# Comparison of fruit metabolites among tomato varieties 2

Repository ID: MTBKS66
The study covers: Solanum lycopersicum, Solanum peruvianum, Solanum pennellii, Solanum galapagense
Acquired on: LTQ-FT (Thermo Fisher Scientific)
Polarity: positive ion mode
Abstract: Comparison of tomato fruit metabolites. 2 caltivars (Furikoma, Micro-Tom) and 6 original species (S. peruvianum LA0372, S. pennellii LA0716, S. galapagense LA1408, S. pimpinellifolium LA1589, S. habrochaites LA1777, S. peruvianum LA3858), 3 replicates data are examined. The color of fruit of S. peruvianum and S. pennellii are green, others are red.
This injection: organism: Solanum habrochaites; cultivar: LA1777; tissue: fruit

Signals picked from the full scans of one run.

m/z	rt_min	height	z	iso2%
589.250	20.88	3.3e4	-	-
235.183	20.88	2.9e4	-	-
813.377	20.88	2.4e4	-	-
391.285	20.88	8.5e3	-	-
464.156	20.92	5.4e4	-	-
431.223	20.92	2.1e4	-	-
469.355	20.95	2.4e4	-	-
719.314	20.98	6.3e4	-	-
377.042	20.98	5.5e4	-	-
324.142	20.98	3.7e4	-	-
487.167	21.00	3.6e4	-	-
611.149	21.00	2.6e4	-	-
457.156	21.03	6.2e4	-	-
515.758	21.03	4.7e4	2	-
868.471	21.03	3.5e4	-	-
532.281	21.03	3.5e4	-	-
249.206	21.03	3.4e4	-	-
1031.559	21.03	3.2e4	-	-
811.921	21.03	2.9e4	-	-
810.450	21.08	5.9e3	-	-
595.156	21.11	1.8e4	-	-
576.275	21.11	1.4e4	-	-
541.283	21.11	1.4e4	-	-
324.207	21.11	1.1e4	-	-
411.201	21.14	1.3e4	-	-
309.998	21.14	9.4e3	-	-
499.211	21.17	3.6e4	-	-
511.312	21.17	1.9e4	-	-
267.159	21.17	1.7e4	-	-
575.271	21.20	5.1e4	-	-
1048.540	21.20	3.7e4	-	-
592.298	21.20	3.0e4	-	-
198.186	21.20	1.7e4	-	-
457.149	21.26	3.2e4	-	-
325.114	21.26	2.3e4	-	-
414.337	21.28	5.9e4	-	-
577.374	21.28	3.0e4	-	-
870.460	21.28	2.6e4	-	-
457.167	21.28	2.5e4	-	-
525.787	21.28	2.4e4	-	-
1033.404	21.28	1.3e4	-	-
821.424	21.31	4.5e4	-	-
295.103	21.31	3.2e4	-	-
450.751	21.31	1.4e4	-	-
251.165	21.34	5.1e4	-	-
517.267	21.34	5.1e4	-	-
143.117	21.36	1.2e4	-	-
505.127	21.39	6.5e4	-	-
427.197	21.39	2.0e4	-	-
511.312	21.39	1.1e4	-	-
235.178	21.42	2.8e4	-	-
810.381	21.42	1.2e4	-	-
899.396	21.45	2.4e4	-	-
469.355	21.45	2.2e4	-	-
818.915	21.45	1.2e4	-	-
540.604	21.45	1.0e4	-	-
391.285	21.45	8.8e3	-	-
540.613	21.48	5.2e4	-	-
413.217	21.48	2.9e4	-	-
575.261	21.48	2.0e4	-	-
592.297	21.48	1.8e4	-	-
294.264	21.48	1.3e4	-	-
224.186	21.48	1.3e4	-	-
143.118	21.48	1.0e4	-	-
507.150	21.51	5.3e4	-	-
381.036	21.51	2.1e4	-	-
1103.706	21.51	1.4e4	-	-
199.030	21.51	8.1e3	-	-
573.255	21.54	6.1e4	-	-
589.250	21.54	5.7e4	-	-
1002.527	21.54	4.1e4	-	-
413.217	21.54	3.6e4	-	-
551.095	21.54	3.5e4	-	-
235.183	21.54	2.8e4	-	-
411.202	21.54	2.2e4	-	-
249.149	21.57	2.8e4	-	-
810.899	21.57	2.3e4	-	-
429.212	21.60	6.1e4	-	-
671.255	21.60	2.6e4	-	-
643.261	21.63	6.1e4	-	-
621.182	21.63	5.6e4	-	-
377.042	21.63	5.5e4	1	-
823.306	21.63	4.2e4	-	-
818.413	21.63	1.3e4	-	-
485.130	21.63	1.1e4	-	-
610.296	21.63	9.6e3	-	-
235.175	21.63	3.6e3	-	-
431.223	21.66	1.6e4	-	-
224.186	21.66	1.2e4	-	-
413.218	21.73	6.4e4	-	-
503.192	21.73	6.0e4	-	-
507.143	21.73	6.0e4	-	-
343.102	21.73	3.5e4	-	-
448.255	21.73	3.4e4	-	-
251.164	21.73	2.2e4	-	-
143.118	21.73	8.1e3	-	-
267.158	21.76	6.5e4	-	-
511.312	21.76	3.0e4	-	-
476.213	21.83	5.4e4	-	-
459.187	21.83	4.9e4	-	-
446.233	21.83	2.4e4	-	-
470.358	21.83	7.7e3	-	-
459.180	21.83	6.4e3	-	-
249.149	21.86	2.9e4	-	-
239.212	21.86	1.3e4	-	-
811.403	21.86	1.1e4	-	-
249.206	21.89	3.1e4	-	-
471.150	21.89	1.5e4	-	-
1032.508	21.89	1.1e4	-	-
1032.542	21.92	5.6e4	-	-
576.390	21.92	3.7e4	-	-
309.998	21.92	1.3e4	-	-
223.389	21.92	8.8e3	-	-
519.151	21.96	6.2e4	-	-
413.218	21.96	5.6e4	-	-
382.030	21.96	1.2e4	-	-
379.035	21.96	1.0e4	-	-
499.211	22.02	5.4e4	-	-
251.164	22.02	3.9e4	-	-
661.273	22.02	3.7e4	-	-
1141.053	22.02	2.0e4	-	-
641.155	22.02	1.8e4	-	-
411.114	22.02	1.6e4	-	-
546.774	22.05	6.4e4	2	-
457.156	22.05	5.8e4	-	-
324.208	22.08	1.2e4	-	-
236.186	22.08	4.6e3	-	-
377.042	22.14	5.8e4	-	-
449.108	22.14	4.5e4	-	-
249.206	22.14	3.0e4	-	-
1118.727	22.14	3.0e4	-	-
198.185	22.14	1.4e4	-	-
810.379	22.14	1.2e4	-	-
1197.593	22.17	2.2e4	-	-
416.354	22.23	4.8e4	-	-
1034.606	22.23	2.4e4	-	-
540.603	22.23	9.6e3	-	-
481.208	22.26	5.9e4	-	-
678.299	22.26	5.7e4	-	-
436.755	22.26	5.3e4	-	-
872.504	22.26	3.5e4	-	-
526.286	22.26	2.5e4	-	-
378.046	22.26	8.1e3	-	-
1101.662	22.29	5.9e3	-	-
266.233	22.32	3.3e4	-	-
1118.661	22.32	7.6e3	-	-
513.197	22.35	6.6e4	-	-
481.228	22.35	3.0e4	-	-
380.028	22.35	2.1e4	-	-
142.098	22.38	6.3e4	-	-
1102.703	22.38	2.4e4	-	-
577.286	22.38	1.9e4	-	-
415.233	22.38	1.7e4	-	-
267.159	22.38	1.7e4	-	-
143.118	22.38	1.1e4	-	-
239.212	22.41	1.5e4	-	-
446.239	22.41	1.2e4	-	-
391.284	22.41	9.8e3	-	-
516.207	22.44	1.4e4	-	-
541.282	22.47	2.1e4	-	-
489.139	22.51	5.6e4	-	-
1119.729	22.51	2.2e4	-	-
1123.681	22.54	1.5e4	-	-
818.915	22.54	9.6e3	-	-
592.298	22.59	4.8e4	-	-
575.261	22.59	3.0e4	1	-
395.207	22.59	2.4e4	-	-
381.036	22.59	1.8e4	-	-
207.159	22.59	1.5e4	-	-
592.286	22.59	8.0e3	-	-
517.136	22.62	3.3e4	-	-
413.213	22.62	2.7e4	-	-
308.001	22.62	1.2e4	-	-
410.159	22.65	1.5e4	-	-
410.127	22.65	1.5e4	-	-
1191.534	22.68	5.7e4	-	-
1233.309	22.68	4.9e4	-	-
1233.563	22.68	4.9e4	-	-
1089.774	22.68	4.6e4	2	-
1234.065	22.68	3.6e4	-	-
1233.818	22.68	3.5e4	-	-
1452.909	22.71	4.8e4	-	-
539.621	22.71	3.7e4	-	-
359.741	22.71	2.1e4	-	-
1090.673	22.71	2.0e4	-	-
215.849	22.71	1.9e4	-	-
1090.432	22.74	4.9e4	-	-
539.611	22.74	2.7e4	-	-
269.809	22.74	2.2e4	-	-
269.813	22.74	2.2e4	-	-
810.451	22.74	1.1e4	-	-
239.212	22.77	1.8e4	-	-
377.038	22.77	1.7e4	-	-
142.100	22.77	5.9e3	-	-
249.206	22.80	3.5e4	-	-
577.287	22.83	2.4e4	-	-
810.381	22.83	1.3e4	-	-
1132.264	22.86	5.8e4	2	-
1132.013	22.86	4.8e4	2	-
378.040	22.86	3.1e4	-	-
